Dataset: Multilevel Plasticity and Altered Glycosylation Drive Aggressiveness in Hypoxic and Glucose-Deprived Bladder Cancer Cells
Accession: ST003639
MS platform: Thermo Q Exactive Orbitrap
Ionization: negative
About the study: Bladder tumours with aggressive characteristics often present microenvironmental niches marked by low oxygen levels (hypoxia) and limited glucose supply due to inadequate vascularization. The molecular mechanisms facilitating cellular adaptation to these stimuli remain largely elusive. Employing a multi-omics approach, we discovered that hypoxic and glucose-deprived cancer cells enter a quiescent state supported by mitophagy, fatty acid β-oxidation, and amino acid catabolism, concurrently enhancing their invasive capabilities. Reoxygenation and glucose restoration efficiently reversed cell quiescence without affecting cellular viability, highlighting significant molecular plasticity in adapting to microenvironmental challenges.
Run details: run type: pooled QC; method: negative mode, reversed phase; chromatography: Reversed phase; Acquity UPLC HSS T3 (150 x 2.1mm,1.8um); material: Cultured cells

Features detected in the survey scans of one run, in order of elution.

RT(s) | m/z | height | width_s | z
1 | 395.7820 | 1.5e5 | 38 | -
1 | 163.8465 | 9.8e4 | 40 | -
2 | 246.9659 | 1.6e5 | 36 | -
4 | 106.9922 | 3.3e5 | 36 | -
4 | 156.9389 | 2.2e5 | 36 | -
4 | 225.0020 | 1.8e5 | 36 | -
4 | 238.9576 | 1.5e5 | 35 | -
4 | 194.9898 | 1.5e5 | 36 | -
4 | 369.8621 | 1.4e5 | 40 | -
4 | 296.8313 | 8.9e4 | 36 | -
4 | 368.8449 | 8.3e4 | 35 | -
4 | 284.9188 | 8.0e4 | 35 | -
4 | 190.9193 | 4.3e4 | 9 | -
5 | 180.9817 | 3.8e5 | 36 | -
5 | 240.8796 | 2.0e5 | 35 | -
5 | 367.8364 | 1.8e5 | 36 | -
5 | 178.9685 | 1.7e5 | 19 | -
5 | 234.9173 | 1.1e5 | 33 | -
5 | 339.8407 | 9.5e4 | 35 | -
5 | 143.8832 | 9.4e4 | 40 | -
6 | 267.9113 | 5.7e5 | 36 | -
6 | 324.8473 | 4.0e5 | 39 | -
6 | 335.8631 | 2.9e5 | 38 | -
6 | 359.8721 | 1.2e5 | 42 | -
6 | 191.9286 | 1.1e5 | 41 | -
6 | 269.9369 | 8.8e4 | 34 | -
6 | 302.8997 | 8.0e4 | 40 | -
6 | 174.9633 | 6.2e4 | 21 | -
6 | 120.8980 | 5.5e4 | 10 | -
8 | 306.8603 | 3.5e5 | 39 | -
8 | 178.9841 | 1.4e5 | 33 | -
8 | 291.8668 | 1.3e5 | 40 | -
8 | 325.8348 | 1.1e5 | 36 | -
8 | 276.8589 | 7.6e4 | 37 | -
8 | 190.9355 | 7.6e4 | 29 | -
8 | 128.9588 | 5.6e4 | 25 | -
8 | 296.8648 | 5.0e4 | 9 | -
9 | 342.8252 | 1.1e5 | 37 | -
9 | 317.8234 | 8.5e4 | 36 | -
9 | 237.8885 | 5.8e4 | 29 | -
10 | 161.9253 | 3.8e5 | 43 | -
10 | 178.9898 | 2.5e5 | 24 | -
10 | 178.9697 | 2.1e5 | 27 | -
10 | 397.8697 | 1.1e5 | 35 | -
10 | 178.9121 | 6.3e4 | 28 | -
10 | 233.8799 | 5.6e4 | 13 | -
12 | 134.9873 | 5.0e5 | 36 | -
12 | 466.8182 | 2.8e5 | 38 | -
12 | 151.9857 | 1.9e5 | 36 | -
12 | 313.8137 | 1.6e5 | 39 | -
12 | 250.8591 | 1.5e5 | 38 | -
12 | 247.8854 | 5.2e4 | 12 | -
12 | 256.8389 | 5.1e4 | 16 | -
12 | 176.9790 | 4.6e4 | 13 | -
13 | 168.9487 | 3.0e5 | 36 | -
13 | 210.9623 | 2.2e5 | 35 | -
13 | 152.8945 | 1.4e5 | 40 | -
13 | 174.8650 | 7.4e4 | 32 | -
13 | 161.9329 | 6.0e4 | 9 | -
14 | 297.8282 | 4.6e5 | 39 | -
14 | 252.9466 | 4.2e5 | 36 | -
14 | 295.9064 | 3.7e5 | 36 | -
14 | 180.9125 | 2.3e5 | 44 | -
14 | 191.9323 | 2.0e5 | 39 | -
14 | 299.8833 | 2.0e5 | 36 | -
14 | 311.8342 | 1.8e5 | 40 | -
14 | 343.8230 | 1.7e5 | 37 | -
14 | 186.8560 | 1.5e5 | 40 | -
14 | 369.8435 | 1.2e5 | 36 | -
14 | 271.8883 | 6.9e4 | 18 | -
14 | 295.8941 | 6.6e4 | 28 | -
14 | 184.8766 | 6.2e4 | 38 | -
14 | 311.8710 | 6.2e4 | 22 | -
14 | 316.8719 | 5.6e4 | 9 | -
16 | 136.9092 | 6.6e5 | 40 | -
16 | 213.8879 | 3.8e5 | 42 | -
16 | 222.9137 | 3.8e5 | 39 | -
16 | 319.8905 | 3.5e5 | 39 | -
16 | 308.8747 | 1.5e5 | 40 | -
16 | 119.9144 | 1.5e5 | 41 | -
16 | 92.9190 | 6.5e4 | 33 | -
16 | 226.9707 | 6.4e4 | 34 | -
16 | 326.8534 | 6.0e4 | 13 | -
16 | 226.9134 | 6.0e4 | 22 | -
16 | 161.8842 | 5.7e4 | 19 | -
16 | 272.9602 | 5.0e4 | 20 | -
16 | 277.9158 | 4.8e4 | 13 | -
17 | 188.9331 | 4.0e5 | 46 | -
17 | 167.9727 | 4.0e5 | 36 | -
17 | 352.8543 | 3.3e5 | 40 | -
17 | 239.9159 | 2.0e5 | 36 | -
17 | 198.9365 | 1.4e5 | 41 | -
17 | 327.8489 | 1.1e5 | 36 | -
17 | 152.9865 | 1.1e5 | 42 | -
17 | 203.9369 | 1.1e5 | 39 | -
17 | 268.9198 | 8.6e4 | 34 | -
17 | 151.9041 | 7.0e4 | 28 | -
17 | 100.9525 | 6.5e4 | 28 | -
17 | 207.9414 | 6.2e4 | 29 | -
18 | 305.8618 | 2.7e5 | 39 | -
18 | 178.9490 | 2.2e5 | 42 | -
18 | 262.8594 | 1.5e5 | 38 | -
18 | 205.9235 | 1.3e5 | 39 | -
18 | 336.8810 | 1.1e5 | 39 | -
18 | 257.9202 | 6.5e4 | 26 | -
18 | 248.9132 | 5.7e4 | 12 | -
18 | 186.8642 | 5.0e4 | 13 | -
20 | 306.8696 | 1.6e5 | 38 | -
20 | 147.9385 | 1.3e5 | 39 | -
20 | 255.2338 | 9.8e4 | 41 | -
20 | 243.9091 | 6.5e4 | 36 | -
21 | 280.9418 | 3.2e5 | 36 | -
21 | 166.9241 | 2.7e5 | 40 | -
21 | 315.8263 | 2.6e5 | 38 | -
21 | 326.8438 | 1.9e5 | 38 | -
21 | 267.8994 | 1.6e5 | 36 | -
21 | 353.8497 | 1.4e5 | 36 | -
21 | 176.9984 | 7.9e4 | 35 | -
21 | 318.7995 | 6.6e4 | 17 | -
21 | 436.8178 | 6.5e4 | 24 | -
22 | 386.8426 | 2.6e5 | 38 | -
22 | 370.8701 | 2.6e5 | 39 | -
22 | 279.8624 | 2.6e5 | 38 | -
22 | 300.8912 | 2.5e5 | 36 | -
22 | 300.8332 | 1.1e5 | 36 | -
22 | 242.9173 | 6.0e4 | 34 | -
22 | 166.8915 | 6.0e4 | 22 | -
22 | 467.8363 | 5.7e4 | 18 | -
22 | 322.8527 | 5.7e4 | 16 | -
22 | 185.8781 | 5.6e4 | 17 | -
24 | 325.8551 | 5.7e5 | 38 | -
24 | 87.9243 | 3.0e5 | 42 | -
24 | 208.9360 | 3.0e5 | 42 | -
24 | 194.9053 | 2.9e5 | 40 | -
24 | 329.8453 | 1.0e5 | 36 | -
24 | 456.7556 | 7.8e4 | 33 | -
24 | 310.8727 | 6.2e4 | 17 | -
24 | 327.8784 | 6.0e4 | 24 | -
24 | 243.9037 | 5.5e4 | 15 | -
25 | 184.9341 | 2.7e5 | 36 | -
25 | 195.8944 | 1.6e5 | 40 | -
25 | 388.8754 | 1.5e5 | 39 | -
25 | 369.8742 | 9.7e4 | 36 | -
25 | 354.8685 | 9.3e4 | 36 | -
25 | 205.9159 | 9.2e4 | 41 | -
25 | 207.9146 | 8.6e4 | 16 | -
25 | 196.9212 | 7.8e4 | 33 | -
25 | 80.9738 | 6.7e4 | 33 | -
25 | 534.8064 | 5.4e4 | 17 | -
26 | 226.9184 | 4.3e5 | 44 | -
26 | 324.8593 | 3.8e5 | 40 | -
26 | 257.9019 | 2.1e5 | 40 | -
26 | 441.7912 | 1.7e5 | 38 | -
26 | 385.8461 | 1.5e5 | 38 | -
26 | 101.9510 | 1.5e5 | 39 | -
26 | 181.9172 | 1.5e5 | 40 | -
26 | 140.9535 | 1.1e5 | 36 | -
26 | 192.9327 | 9.5e4 | 42 | -
26 | 372.9024 | 9.1e4 | 40 | -
26 | 297.9319 | 6.9e4 | 28 | -
26 | 295.8443 | 5.9e4 | 30 | -
26 | 301.8629 | 5.5e4 | 20 | -
27 | 182.8965 | 3.5e5 | 42 | -
27 | 241.8834 | 2.6e5 | 42 | -
27 | 230.8827 | 2.1e5 | 40 | -
27 | 314.8187 | 1.7e5 | 38 | -
27 | 326.8312 | 1.5e5 | 36 | -
27 | 267.9218 | 8.8e4 | 34 | -
27 | 150.9887 | 6.3e4 | 21 | -
27 | 440.8158 | 5.5e4 | 11 | -
29 | 299.8253 | 1.3e5 | 38 | -
29 | 435.8216 | 6.8e4 | 29 | -
29 | 146.9443 | 5.3e4 | 8 | -
30 | 172.9577 | 3.2e5 | 43 | -
30 | 343.8464 | 1.3e5 | 40 | -
30 | 185.8925 | 1.2e5 | 40 | -
30 | 341.8668 | 1.2e5 | 40 | -
30 | 352.8714 | 6.4e4 | 26 | -
30 | 257.9550 | 6.2e4 | 32 | -
31 | 307.8677 | 3.6e5 | 38 | -
31 | 278.9034 | 3.4e5 | 36 | -
31 | 380.8670 | 2.2e5 | 36 | -
31 | 379.8216 | 7.2e4 | 35 | -
31 | 137.0350 | 6.1e4 | 19 | -
31 | 233.9474 | 5.9e4 | 24 | -
31 | 333.8966 | 5.3e4 | 11 | -
31 | 338.8329 | 5.2e4 | 11 | -
33 | 342.8452 | 2.5e5 | 38 | -
33 | 178.9923 | 2.1e5 | 12 | -
33 | 178.9702 | 1.8e5 | 26 | -
33 | 195.8881 | 1.6e5 | 39 | -
33 | 229.9595 | 1.6e5 | 38 | -
33 | 209.9356 | 1.3e5 | 41 | -
33 | 238.9162 | 1.3e5 | 38 | -
33 | 287.7995 | 1.2e5 | 40 | -
33 | 341.8490 | 1.1e5 | 40 | -
33 | 396.8393 | 1.1e5 | 36 | -
33 | 308.8994 | 7.0e4 | 37 | -
33 | 482.8127 | 6.4e4 | 34 | -
33 | 177.8447 | 5.1e4 | 15 | -
34 | 191.8551 | 3.4e5 | 40 | -
34 | 281.8558 | 1.9e5 | 40 | -
34 | 498.7857 | 1.3e5 | 39 | -
34 | 342.8162 | 7.3e4 | 17 | -
34 | 247.8855 | 6.7e4 | 8 | -
35 | 195.9062 | 6.5e5 | 40 | -
35 | 123.9012 | 6.3e5 | 41 | -
35 | 104.9271 | 5.5e5 | 42 | -
35 | 170.8705 | 5.4e5 | 42 | -
35 | 141.8675 | 5.4e5 | 40 | -
35 | 240.9030 | 4.5e5 | 40 | -
35 | 223.9123 | 3.9e5 | 40 | -
35 | 212.8849 | 3.6e5 | 40 | -
35 | 178.9158 | 3.3e5 | 41 | -
35 | 143.8646 | 3.2e5 | 40 | -
35 | 140.9855 | 3.1e5 | 41 | -
35 | 144.9427 | 3.1e5 | 39 | -
35 | 170.8838 | 3.1e5 | 40 | -
35 | 155.8966 | 3.0e5 | 40 | -
35 | 213.8833 | 2.4e5 | 40 | -
35 | 215.8804 | 2.2e5 | 40 | -
35 | 185.8656 | 1.9e5 | 40 | -
35 | 125.8983 | 1.9e5 | 40 | -
35 | 213.8753 | 1.1e5 | 40 | -
35 | 179.9218 | 9.4e4 | 39 | -
35 | 225.9093 | 9.2e4 | 39 | -
35 | 427.7861 | 7.0e4 | 36 | -
35 | 226.9270 | 4.9e4 | 8 | -
37 | 257.8201 | 9.2e4 | 40 | -
37 | 239.0603 | 6.4e4 | 9 | -
38 | 205.9361 | 5.0e5 | 42 | -
38 | 321.8998 | 4.6e5 | 5 | -
38 | 130.9915 | 3.7e5 | 39 | -
38 | 265.8784 | 2.9e5 | 7 | -
38 | 294.8805 | 2.4e5 | 5 | -
38 | 338.8902 | 2.4e5 | 7 | -
38 | 434.8684 | 2.3e5 | 7 | -
38 | 289.8866 | 2.1e5 | 40 | -
38 | 196.9265 | 1.8e5 | 40 | -
38 | 421.8404 | 1.7e5 | 22 | -
38 | 237.9082 | 1.5e5 | 40 | -
38 | 153.9120 | 1.5e5 | 40 | -
38 | 310.8954 | 1.3e5 | 8 | -
38 | 267.8756 | 1.1e5 | 8 | -
38 | 277.8777 | 9.6e4 | 40 | -
38 | 255.8229 | 8.6e4 | 40 | -
38 | 246.8649 | 8.6e4 | 17 | -
39 | 229.8747 | 6.9e5 | 42 | -
39 | 164.9346 | 6.3e5 | 5 | -
39 | 225.8977 | 6.1e5 | 41 | -
39 | 114.9879 | 5.9e5 | 5 | -
39 | 306.9400 | 5.8e5 | 5 | -
39 | 285.9096 | 4.3e5 | 42 | -
39 | 201.8481 | 4.2e5 | 4 | -
39 | 163.9410 | 4.1e5 | 43 | -
39 | 150.9465 | 4.1e5 | 5 | -
39 | 305.9277 | 3.8e5 | 5 | -
39 | 293.9053 | 3.5e5 | 5 | -
39 | 232.8592 | 3.3e5 | 40 | -
39 | 354.8927 | 3.2e5 | 5 | -
39 | 292.8978 | 3.1e5 | 5 | -
39 | 211.9083 | 2.8e5 | 41 | -
39 | 275.8807 | 2.7e5 | 40 | -
39 | 256.8941 | 2.6e5 | 40 | -
39 | 208.9612 | 2.6e5 | 8 | -
39 | 303.9131 | 2.6e5 | 7 | -
39 | 219.8458 | 2.4e5 | 40 | -
39 | 335.8920 | 2.3e5 | 40 | 1
39 | 227.8949 | 2.1e5 | 40 | -
39 | 266.8862 | 2.0e5 | 5 | -
39 | 210.9408 | 2.0e5 | 5 | -
39 | 265.8519 | 1.9e5 | 40 | -
39 | 405.8655 | 1.8e5 | 5 | -
39 | 135.9458 | 1.8e5 | 43 | -
39 | 165.9400 | 1.6e5 | 8 | -
39 | 154.9324 | 1.5e5 | 5 | -
39 | 232.9249 | 1.5e5 | 45 | -
39 | 267.8491 | 1.2e5 | 40 | -
39 | 278.9439 | 9.7e4 | 32 | -
39 | 393.8430 | 9.2e4 | 5 | -
39 | 325.8634 | 9.1e4 | 40 | -
39 | 191.8676 | 8.7e4 | 40 | -
39 | 222.9262 | 7.3e4 | 39 | -
41 | 198.9228 | 1.4e5 | 7 | -
43 | 122.9871 | 2.5e5 | 6 | -
43 | 131.0818 | 1.7e5 | 6 | -
45 | 173.1041 | 5.1e5 | 9 | -
45 | 241.0924 | 3.5e5 | 5 | -
45 | 256.9217 | 2.7e5 | 5 | -
45 | 113.9799 | 2.7e5 | 5 | -
45 | 222.0500 | 2.5e5 | 5 | -
45 | 342.8780 | 1.3e5 | 5 | -
46 | 196.9470 | 4.3e5 | 5 | -
48 | 227.9838 | 6.9e5 | 5 | -
48 | 178.8976 | 6.3e5 | 6 | -
48 | 154.0617 | 5.7e5 | 9 | -
48 | 222.9066 | 4.5e5 | 4 | -
48 | 348.0145 | 2.4e5 | 5 | -
50 | 354.8193 | 6.8e5 | 5 | -
50 | 144.8691 | 6.8e5 | 10 | -
50 | 312.8344 | 6.4e5 | 6 | -
50 | 318.8326 | 6.2e5 | 5 | -
50 | 308.7931 | 6.2e5 | 7 | -
50 | 310.7903 | 6.0e5 | 7 | -
50 | 298.8572 | 6.0e5 | 5 | -
50 | 244.0233 | 6.0e5 | 6 | -
50 | 286.9714 | 5.2e5 | 6 | -
50 | 273.9624 | 5.1e5 | 5 | -
50 | 197.7327 | 5.0e5 | 8 | -
50 | 377.0869 | 4.7e5 | 6 | -
50 | 259.0231 | 4.7e5 | 17 | -
50 | 211.0013 | 4.5e5 | 12 | -
50 | 126.0024 | 4.5e5 | 5 | -
50 | 296.8509 | 4.4e5 | 17 | -
50 | 199.7946 | 4.4e5 | 5 | -
50 | 140.0112 | 4.3e5 | 6 | -
50 | 277.0337 | 4.2e5 | 6 | -
50 | 238.8537 | 4.1e5 | 6 | -
50 | 370.7933 | 3.9e5 | 5 | -
50 | 172.8991 | 3.8e5 | 6 | -
50 | 195.7371 | 3.8e5 | 8 | -
50 | 332.8373 | 3.7e5 | 8 | -
50 | 399.9862 | 3.4e5 | 7 | -
50 | 261.8060 | 3.4e5 | 7 | -
50 | 290.8618 | 3.4e5 | 5 | -
50 | 136.8624 | 3.3e5 | 6 | -
50 | 416.8213 | 3.3e5 | 7 | -
50 | 385.9553 | 2.9e5 | 5 | -
50 | 168.8359 | 2.7e5 | 13 | -
50 | 256.8773 | 2.7e5 | 5 | -
50 | 199.7286 | 2.3e5 | 8 | -
50 | 298.8475 | 2.1e5 | 13 | -
50 | 348.8111 | 2.1e5 | 13 | -
50 | 337.9858 | 1.9e5 | 6 | -
50 | 164.8897 | 1.6e5 | 18 | -
50 | 363.9071 | 1.5e5 | 7 | -
50 | 319.0445 | 1.3e5 | 11 | -
51 | 146.8661 | 6.0e5 | 10 | -
51 | 336.8884 | 5.8e5 | 6 | -
51 | 232.9026 | 5.2e5 | 6 | -
51 | 165.0400 | 5.0e5 | 5 | -
51 | 245.0437 | 4.3e5 | 7 | -
51 | 782.0571 | 4.2e5 | 3 | -
51 | 358.8612 | 4.2e5 | 7 | -
51 | 259.0138 | 4.2e5 | 8 | -
51 | 352.8528 | 4.2e5 | 7 | -
51 | 394.8372 | 4.0e5 | 5 | -
51 | 110.9843 | 4.0e5 | 11 | -
51 | 98.9728 | 3.9e5 | 15 | -
51 | 312.8251 | 3.8e5 | 17 | -
51 | 197.7350 | 3.8e5 | 20 | -
51 | 698.0811 | 3.6e5 | 5 | -
51 | 197.8836 | 3.5e5 | 21 | -
51 | 300.0499 | 2.9e5 | 8 | -
51 | 172.8893 | 2.8e5 | 8 | -
51 | 292.8496 | 2.8e5 | 7 | -
51 | 195.7392 | 2.8e5 | 21 | -
51 | 348.9718 | 2.4e5 | 6 | -
51 | 289.0339 | 2.3e5 | 13 | -
51 | 252.9058 | 2.1e5 | 6 | -
51 | 314.8222 | 2.0e5 | 10 | -
51 | 348.9451 | 2.0e5 | 12 | -
51 | 304.7717 | 1.9e5 | 24 | -
51 | 333.0603 | 1.9e5 | 11 | -
51 | 197.7924 | 1.8e5 | 8 | -
51 | 128.8914 | 1.7e5 | 7 | -
51 | 313.0452 | 1.7e5 | 12 | -
51 | 221.9845 | 1.7e5 | 5 | -
52 | 236.0239 | 7.0e5 | 4 | -
52 | 466.0048 | 6.9e5 | 5 | -
52 | 243.0280 | 6.1e5 | 5 | -
52 | 540.0555 | 5.7e5 | 5 | -
52 | 760.0779 | 4.3e5 | 6 | -
52 | 442.9778 | 4.1e5 | 6 | -
52 | 197.8385 | 3.4e5 | 13 | -
52 | 195.8854 | 2.7e5 | 12 | -
52 | 195.8398 | 2.7e5 | 7 | -
52 | 326.9900 | 2.1e5 | 8 | -
52 | 199.7313 | 1.5e5 | 13 | -
53 | 314.9065 | 6.9e5 | 6 | -
53 | 252.9642 | 6.7e5 | 5 | -
53 | 197.7995 | 6.2e5 | 21 | -
53 | 440.0117 | 4.3e5 | 4 | -
53 | 341.0307 | 3.9e5 | 5 | -
53 | 197.7956 | 3.9e5 | 12 | -
53 | 199.7956 | 3.8e5 | 21 | -
53 | 168.9809 | 3.7e5 | 6 | -
53 | 378.0048 | 3.4e5 | 7 | -
53 | 224.8394 | 3.3e5 | 21 | -
53 | 223.8319 | 3.3e5 | 12 | -
53 | 199.7972 | 3.2e5 | 16 | -
53 | 195.7982 | 2.9e5 | 13 | -
53 | 284.8432 | 2.8e5 | 17 | -
53 | 129.0185 | 2.7e5 | 8 | -
53 | 158.9197 | 2.7e5 | 8 | -
53 | 445.0070 | 2.6e5 | 4 | -
53 | 168.9486 | 2.6e5 | 4 | -
53 | 292.8403 | 2.2e5 | 16 | -
53 | 173.0088 | 2.1e5 | 5 | -
53 | 364.7748 | 1.6e5 | 17 | -
